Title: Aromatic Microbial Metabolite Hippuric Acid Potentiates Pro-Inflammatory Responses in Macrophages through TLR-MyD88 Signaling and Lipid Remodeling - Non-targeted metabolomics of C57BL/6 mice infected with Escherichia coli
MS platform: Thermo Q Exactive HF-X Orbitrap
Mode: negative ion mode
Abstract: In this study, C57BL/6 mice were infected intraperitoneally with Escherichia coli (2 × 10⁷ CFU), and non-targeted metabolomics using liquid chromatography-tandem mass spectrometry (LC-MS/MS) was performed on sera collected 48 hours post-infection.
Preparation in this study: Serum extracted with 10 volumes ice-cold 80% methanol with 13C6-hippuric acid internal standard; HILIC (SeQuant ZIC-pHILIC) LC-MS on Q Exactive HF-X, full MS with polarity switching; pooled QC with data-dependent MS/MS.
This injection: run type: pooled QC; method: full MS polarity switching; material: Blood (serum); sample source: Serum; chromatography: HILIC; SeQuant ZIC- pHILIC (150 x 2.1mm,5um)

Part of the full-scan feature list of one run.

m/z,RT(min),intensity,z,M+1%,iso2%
101.0607,14.55,2.4e6,-,-,-
702.8501,14.55,3.4e5,-,-,-
93.0345,14.57,4.2e6,-,-,-
143.1077,14.57,2.7e6,-,-,-
115.0764,14.57,2.3e6,-,-,-
121.0294,14.57,1.9e6,-,-,-
78.9590,14.57,1.4e6,-,-,-
174.9523,14.57,7.1e5,-,-,-
275.8820,14.57,6.6e5,-,-,-
334.8489,14.57,2.6e5,-,-,-
196.9386,14.59,1.6e6,-,-,-
86.9747,14.61,1.9e6,-,-,-
174.9610,14.62,5.6e5,-,-,-
73.0295,14.66,1.3e6,-,-,-
91.0220,14.68,4.2e6,-,-,-
234.9235,14.68,2.1e6,-,-,-
96.9697,14.68,1.1e6,-,-,-
78.9591,14.70,1.4e6,-,-,-
174.9524,14.72,6.2e5,-,-,-
174.9380,14.76,2.1e5,-,-,-
174.9749,14.79,2.1e5,-,-,-
86.9747,14.83,2.0e6,-,-,-
219.1755,14.85,3.5e6,-,-,-
143.1077,14.85,2.6e6,-,-,-
89.0244,14.85,6.5e5,-,-,-
157.1234,14.87,2.2e6,-,-,-
121.0295,14.87,2.0e6,-,-,-
174.9610,14.87,6.0e5,-,-,-
91.0221,14.91,4.2e6,-,-,-
93.0346,14.93,4.0e6,-,-,-
272.9242,14.96,1.3e6,-,-,-
93.0346,15.00,3.9e6,-,-,-
121.0294,15.00,2.0e6,-,-,-
86.9747,15.00,1.8e6,-,-,-
174.9625,15.02,2.7e5,-,-,-
91.0221,15.06,3.9e6,-,-,-
93.0345,15.08,3.8e6,-,-,-
101.0608,15.08,2.4e6,-,-,-
196.9386,15.08,1.7e6,-,-,-
73.0295,15.08,1.2e6,-,-,-
87.0451,15.10,1.7e6,-,-,-
96.9697,15.13,1.1e6,-,-,-
84.0091,15.15,3.4e6,-,-,-
174.9530,15.17,6.0e5,-,-,-
121.0294,15.19,1.8e6,-,-,-
87.0451,15.21,1.7e6,-,-,-
372.8904,15.21,7.8e5,-,-,-
157.1233,15.25,2.2e6,-,-,-
86.9747,15.25,1.9e6,-,-,-
90.9713,15.25,3.1e5,-,-,-
115.0764,15.27,2.3e6,-,-,-
116.9285,15.29,7.4e5,-,-,-
73.0295,15.30,1.1e6,-,-,-
93.0345,15.34,3.9e6,-,-,-
196.9386,15.34,1.8e6,-,-,-
78.9590,15.34,1.4e6,-,-,-
724.8328,15.36,2.1e5,-,-,-
174.9750,15.36,2.1e5,-,-,-
91.0221,15.38,4.2e6,-,-,-
96.9697,15.38,1.1e6,-,-,-
272.8877,15.38,3.1e5,-,-,-
86.9747,15.42,1.9e6,-,-,-
216.9253,15.44,4.3e5,-,-,-
121.0294,15.46,1.9e6,-,-,-
87.0451,15.46,1.8e6,-,-,-
143.1077,15.47,2.8e6,-,-,-
73.0295,15.47,1.3e6,-,-,-
174.9612,15.49,6.4e5,-,-,-
84.0091,15.51,3.1e6,-,-,-
115.0764,15.51,2.3e6,-,-,-
392.8772,15.53,2.6e6,-,-,-
86.9747,15.53,1.8e6,-,-,-
279.2330,15.53,3.5e5,-,-,-
312.9010,15.53,2.6e5,-,-,-
174.9378,15.53,2.1e5,-,-,-
121.0294,15.55,1.9e6,-,-,-
96.9697,15.55,1.1e6,-,-,-
212.9126,15.55,2.0e5,-,-,-
550.8432,15.55,2.0e5,-,-,-
115.0764,15.57,2.2e6,-,-,-
157.1233,15.57,2.2e6,-,-,-
89.0244,15.57,7.1e5,-,-,-
434.8332,15.57,2.5e5,-,-,-
572.8127,15.57,2.5e5,-,-,-
174.9747,15.57,2.1e5,-,-,-
196.9386,15.59,1.9e6,-,-,-
73.0295,15.59,1.2e6,-,-,-
374.8787,15.59,6.4e5,-,-,-
93.0345,15.63,4.1e6,-,-,-
234.9359,15.63,6.4e5,-,-,-
100.9856,15.64,4.1e5,-,-,-
157.1233,15.66,2.2e6,-,-,-
548.8671,15.66,1.5e6,-,-,-
174.9526,15.68,4.2e5,-,-,-
414.8591,15.68,2.6e5,-,-,-
84.0091,15.70,3.1e6,-,-,-
372.9026,15.70,2.6e6,-,-,-
234.9235,15.70,2.4e6,-,-,-
78.9590,15.70,1.2e6,-,-,-
394.8727,15.70,3.3e5,1,20,-
330.9114,15.70,3.3e5,-,-,-
570.8491,15.72,8.5e5,-,-,-
746.8145,15.72,2.2e5,-,-,-
394.8845,15.74,1.7e6,1,3,3
116.9285,15.74,7.7e5,-,-,-
592.8313,15.74,5.8e5,-,-,-
416.8667,15.76,2.0e6,-,-,-
162.9601,15.76,1.4e6,-,-,-
438.8487,15.76,1.2e6,-,-,-
614.8135,15.76,5.6e5,-,-,-
636.7955,15.76,4.4e5,-,-,-
427.8581,15.76,3.3e5,-,-,-
460.8310,15.78,6.9e5,1,11,-
680.7598,15.78,2.7e5,-,-,-
471.8221,15.78,2.2e5,-,-,-
478.8413,15.78,2.1e5,-,-,-
166.9573,15.80,9.4e5,-,-,-
392.8580,15.80,5.2e5,-,-,-
291.8992,15.80,3.4e5,-,-,-
403.8487,15.80,3.1e5,-,-,-
359.8720,15.80,3.0e5,-,-,-
566.7955,15.80,2.6e5,-,-,-
482.8133,15.80,2.5e5,-,-,-
414.8399,15.80,2.4e5,-,-,-
544.8133,15.80,2.2e5,-,-,-
500.8233,15.80,2.2e5,-,-,-
116.9285,15.81,9.1e5,-,-,-
467.8224,15.81,4.4e5,-,-,-
335.8760,15.81,4.4e5,-,-,-
531.7953,15.81,4.0e5,-,-,-
456.8313,15.81,3.5e5,-,-,-
478.8131,15.81,3.5e5,-,-,-
366.8630,15.81,3.3e5,-,-,-
520.8045,15.81,3.0e5,-,-,-
172.9579,15.81,2.6e5,-,-,-
188.9394,15.83,3.8e6,-,-,-
399.8491,15.83,1.0e6,-,-,-
452.8315,15.83,9.9e5,-,-,-
558.7958,15.83,8.6e5,-,-,-
419.8455,15.83,8.5e5,-,-,-
505.8135,15.83,8.0e5,-,-,-
472.8277,15.83,7.8e5,-,-,-
388.8583,15.83,7.7e5,-,-,-
346.8669,15.83,7.0e5,-,-,-
584.7776,15.83,3.2e5,-,-,-
690.7426,15.83,2.5e5,-,-,-
86.9747,15.85,1.7e6,-,-,-
525.8099,15.85,7.0e5,-,-,-
664.7610,15.85,6.8e5,-,-,-
611.7784,15.85,4.9e5,-,-,-
631.7748,15.85,4.1e5,-,-,-
600.7879,15.85,3.2e5,-,-,-
717.7435,15.85,3.0e5,-,-,-
578.7922,15.85,2.8e5,-,-,-
770.7261,15.85,2.7e5,-,-,-
218.9206,15.87,3.0e6,-,-,-
638.7793,15.87,9.6e5,-,-,-
764.7396,15.87,3.3e5,-,-,-
647.4400,15.87,2.9e5,-,-,-
660.7708,15.87,2.2e5,-,-,-
143.1077,15.89,2.6e6,-,-,-
171.1390,15.89,8.2e5,-,-,-
665.4403,15.89,5.1e5,-,-,-
711.7577,15.89,4.9e5,-,-,-
145.9835,15.91,2.8e6,-,-,-
236.9313,15.91,2.1e6,-,-,-
86.9747,15.91,1.6e6,-,-,-
700.7621,15.91,5.1e5,-,-,-
797.7261,15.91,3.3e5,-,-,-
594.7973,15.91,2.6e5,-,-,-
93.0345,15.93,3.7e6,-,-,-
691.7614,15.93,7.1e5,-,-,-
714.0928,15.93,4.3e5,-,-,-
784.7356,15.93,2.9e5,-,-,-
198.9429,15.93,2.1e5,-,-,-
157.1234,15.95,2.2e6,-,-,-
78.9590,15.95,9.9e5,-,-,-
744.7441,15.95,6.4e5,-,-,-
860.0483,15.95,5.0e5,-,-,-
855.3790,15.95,2.4e5,-,-,-
162.9439,15.95,2.3e5,-,-,-
280.9211,15.97,9.7e5,-,-,-
188.9332,15.97,5.6e5,-,-,-
100.9831,15.97,4.1e5,-,-,-
749.4140,15.97,3.5e5,-,-,-
185.9712,15.97,3.3e5,-,-,-
256.9180,15.97,2.8e5,-,-,-
324.8850,15.98,2.6e6,-,-,-
86.9747,15.98,2.0e6,-,-,-
789.4058,15.98,7.2e5,-,-,-
302.9030,15.98,5.4e5,-,-,-
246.9298,15.98,2.8e5,-,-,-
760.7534,15.98,2.1e5,-,-,-
791.7409,16.00,1.3e6,-,-,-
280.8950,16.00,3.9e5,-,-,-
736.0833,16.00,3.9e5,-,-,-
838.0573,16.00,3.5e5,-,-,-
895.3700,16.00,3.4e5,-,-,-
754.4180,16.00,3.4e5,-,-,-
683.7757,16.00,3.2e5,-,-,-
661.4502,16.00,3.1e5,-,-,-
416.8994,16.00,3.0e5,-,-,-
85.9859,16.00,2.7e5,-,-,-
792.2428,16.00,2.5e5,-,-,-
944.0224,16.00,2.4e5,-,-,-
190.9436,16.02,1.5e6,-,-,-
228.9248,16.02,1.1e6,-,-,-
696.7717,16.02,7.0e5,-,-,-
767.4146,16.02,6.6e5,-,-,-
334.8829,16.02,6.0e5,-,-,-
273.9253,16.02,5.3e5,-,-,-
376.9069,16.02,3.6e5,-,-,-
167.9914,16.02,3.4e5,-,-,-
767.7489,16.02,2.8e5,-,-,-
732.4276,16.02,2.5e5,-,-,-
250.9398,16.04,1.2e6,-,-,-
521.8233,16.04,1.1e6,-,-,-
580.3132,16.04,8.0e5,-,-,-
652.7902,16.04,7.8e5,-,-,-
601.8063,16.04,5.0e5,-,-,-
191.9503,16.04,3.5e5,-,-,-
166.9612,16.04,3.4e5,-,-,-
527.3306,16.04,3.2e5,-,-,-
931.6948,16.04,3.0e5,-,-,-
758.7537,16.04,2.8e5,-,-,-
228.9122,16.04,2.6e5,-,-,-
772.7462,16.04,2.5e5,-,-,-
643.4495,16.04,2.3e5,-,-,-
446.8461,16.06,1.9e6,-,-,-
739.2604,16.06,4.8e5,2,81,-
164.9780,16.06,4.7e5,-,-,-
532.8143,16.06,4.5e5,-,-,-
207.9534,16.06,4.0e5,-,-,-
873.3796,16.06,3.9e5,-,-,-
374.3692,16.06,3.9e5,-,-,-
309.8946,16.06,3.2e5,-,-,-
789.7400,16.06,2.9e5,-,-,-
82.9732,16.06,2.1e5,-,-,-
393.8638,16.08,3.2e6,-,-,-
479.8319,16.08,2.6e6,-,-,-
320.8856,16.08,1.7e6,-,-,-
162.9560,16.08,1.4e6,-,-,-
228.9254,16.08,1.3e6,-,-,-
228.9272,16.08,1.3e6,-,-,-
499.8284,16.08,1.0e6,-,-,-
188.9343,16.08,1.0e6,-,-,-
683.4408,16.08,8.8e5,-,-,-
400.8522,16.08,7.5e5,-,-,-
287.8995,16.08,7.1e5,-,-,-
334.8844,16.08,7.1e5,-,-,-
844.7230,16.08,7.1e5,-,-,-
294.8960,16.08,6.3e5,-,-,-
802.7371,16.08,5.5e5,-,-,-
166.9532,16.08,5.4e5,-,-,-
454.3522,16.08,4.7e5,-,-,-
462.8688,16.08,4.4e5,-,-,-
394.3655,16.08,4.4e5,-,-,-
771.4047,16.08,4.2e5,-,-,-
228.9038,16.08,4.0e5,-,-,-
630.1189,16.08,3.5e5,-,-,-
91.9724,16.08,3.1e5,-,-,-
468.8555,16.08,3.1e5,-,-,-
208.9541,16.08,2.9e5,-,-,-
655.7910,16.08,2.9e5,-,-,-
367.8687,16.08,2.9e5,-,-,-
100.9774,16.08,2.6e5,-,-,-
362.8771,16.08,2.3e5,-,-,-
480.3337,16.08,2.3e5,-,-,-
484.8507,16.10,3.9e6,-,-,-
373.8675,16.10,3.8e6,-,-,-
685.7761,16.10,3.4e6,-,-,-
426.8496,16.10,3.3e6,-,-,-
364.8775,16.10,3.1e6,-,-,-
356.9042,16.10,3.0e6,-,-,-
340.8816,16.10,2.3e6,-,-,-
930.6917,16.10,2.2e6,-,-,-
124.0015,16.10,2.1e6,-,-,-
470.8419,16.10,1.8e6,-,-,-
378.8862,16.10,1.8e6,-,-,-
536.8140,16.10,1.8e6,-,-,-
295.4053,16.10,1.4e6,-,-,-
83.7250,16.10,9.9e5,-,-,-
420.8647,16.10,9.2e5,-,-,-
897.7049,16.10,7.5e5,-,-,-
666.2813,16.10,7.5e5,2,68,-
146.9796,16.10,6.0e5,-,-,-
204.9706,16.10,6.0e5,-,-,-
686.2779,16.10,5.9e5,-,-,-
234.9174,16.10,5.7e5,-,-,-
315.4015,16.10,5.6e5,-,-,-
86.9725,16.10,4.5e5,-,-,-
719.0966,16.10,4.1e5,-,-,-
427.3512,16.10,3.9e5,-,-,-
91.9716,16.10,3.9e5,-,-,-
257.9222,16.10,2.8e5,-,-,-
473.8466,16.10,2.3e5,-,-,-
180.9581,16.10,2.2e5,-,-,-
632.7937,16.11,3.8e6,1,14,-
368.3838,16.11,3.5e6,2,52,-
453.8505,16.11,3.5e6,-,-,-
526.8290,16.11,2.7e6,-,-,-
202.9527,16.11,2.6e6,-,-,-
738.7587,16.11,2.4e6,1,16,-
771.7443,16.11,1.7e6,-,-,-
298.9056,16.11,1.7e6,-,-,-
585.7967,16.11,1.6e6,-,-,-
246.9424,16.11,1.4e6,-,-,-
560.3166,16.11,1.1e6,2,47,-
754.0838,16.11,1.1e6,-,-,-
100.2181,16.11,1.1e6,-,-,-
732.0931,16.11,1.1e6,-,-,-
613.2989,16.11,1.0e6,2,116,-
73.7268,16.11,1.0e6,-,-,-
100.2192,16.11,9.8e5,-,-,-
190.9550,16.11,9.4e5,-,-,-
78.9590,16.11,9.1e5,-,-,-
642.7787,16.11,8.5e5,-,-,-
83.7258,16.11,8.4e5,-,-,-
73.7275,16.11,8.3e5,-,-,-
658.7755,16.11,7.9e5,-,-,-
552.8110,16.11,7.9e5,-,-,-
389.8774,16.11,7.7e5,-,-,-
877.7094,16.11,7.6e5,-,-,-
342.8955,16.11,6.9e5,-,-,-
303.9091,16.11,5.9e5,-,-,-
386.8595,16.11,5.1e5,-,-,-
68.0901,16.11,4.9e5,-,-,-
310.9351,16.11,4.6e5,-,-,-
67.2319,16.11,4.6e5,-,-,-
402.8835,16.11,4.4e5,-,-,-
772.2460,16.11,4.4e5,-,-,-
67.2325,16.11,4.2e5,-,-,-
908.7081,16.11,4.1e5,-,-,-
82.9745,16.11,3.7e5,-,-,-
707.7708,16.11,3.6e5,-,-,-
468.8410,16.11,3.5e5,-,-,-
110.2163,16.11,3.3e5,-,-,-
68.0906,16.11,2.9e5,-,-,-
180.9263,16.11,2.6e5,-,-,-
153.2009,16.11,2.5e5,-,-,-
586.2981,16.11,2.2e5,-,-,-
126.7096,16.11,2.2e5,-,-,-
482.8716,16.11,2.1e5,-,-,-
430.8493,16.13,2.6e6,-,-,-
654.7890,16.13,1.4e6,-,-,-
256.9269,16.13,8.0e5,-,-,-
296.9193,16.13,7.1e5,-,-,-
605.7931,16.13,7.1e5,-,-,-
590.8153,16.13,6.1e5,-,-,-
648.1188,16.13,5.4e5,-,-,-
314.9188,16.13,3.3e5,-,-,-
100.0016,16.13,3.0e5,-,-,-
110.2174,16.13,2.9e5,-,-,-
166.0512,16.13,2.4e5,-,-,-
185.9761,16.13,2.3e5,-,-,-
228.9381,16.15,1.1e6,-,-,-
122.9648,16.15,6.3e5,-,-,-
633.2954,16.15,5.8e5,2,89,-
150.9624,16.15,4.8e5,-,-,-
313.9178,16.15,3.9e5,-,-,-
825.2290,16.15,3.2e5,-,-,-
404.8700,16.15,2.9e5,-,-,-
188.9608,16.15,2.3e5,-,-,-
334.8468,16.15,2.2e5,-,-,-
362.8914,16.17,5.7e5,-,-,-
719.2636,16.17,4.3e5,-,-,-
627.7880,16.17,3.8e5,-,-,-
228.9424,16.17,3.8e5,-,-,-
294.8911,16.17,3.8e5,-,-,-
162.9678,16.17,3.8e5,-,-,-
376.3712,16.17,3.4e5,-,-,-
146.9869,16.17,2.2e5,-,-,-
122.9725,16.17,2.1e5,-,-,-
168.9616,16.19,7.5e5,-,-,-
334.9087,16.19,5.6e5,-,-,-
270.9426,16.19,4.9e5,-,-,-
409.3568,16.19,4.6e5,-,-,-
402.8835,16.19,3.4e5,-,-,-
485.8539,16.19,3.0e5,-,-,-
241.9217,16.19,2.6e5,-,-,-
655.2902,16.19,2.4e5,-,-,-
198.9429,16.19,2.2e5,-,-,-
74.9907,16.19,2.1e5,-,-,-
219.1755,16.21,3.4e6,-,-,-
138.9414,16.21,2.9e6,-,-,-
156.9461,16.21,2.6e6,-,-,-
182.9313,16.21,2.2e6,-,-,-
567.8020,16.21,5.7e5,-,-,-
188.9450,16.21,5.4e5,-,-,-
302.8907,16.21,5.4e5,-,-,-
840.7007,16.21,5.0e5,-,-,-
84.9907,16.21,4.5e5,-,-,-
166.9535,16.21,3.4e5,-,-,-
82.9747,16.21,3.1e5,-,-,-
346.8670,16.21,2.3e5,-,-,-
246.9300,16.21,2.2e5,-,-,-
408.8552,16.23,3.4e6,1,8,-
355.8730,16.23,3.1e6,-,-,-
375.8693,16.23,2.2e6,1,9,-
562.7991,16.23,8.6e5,-,-,-
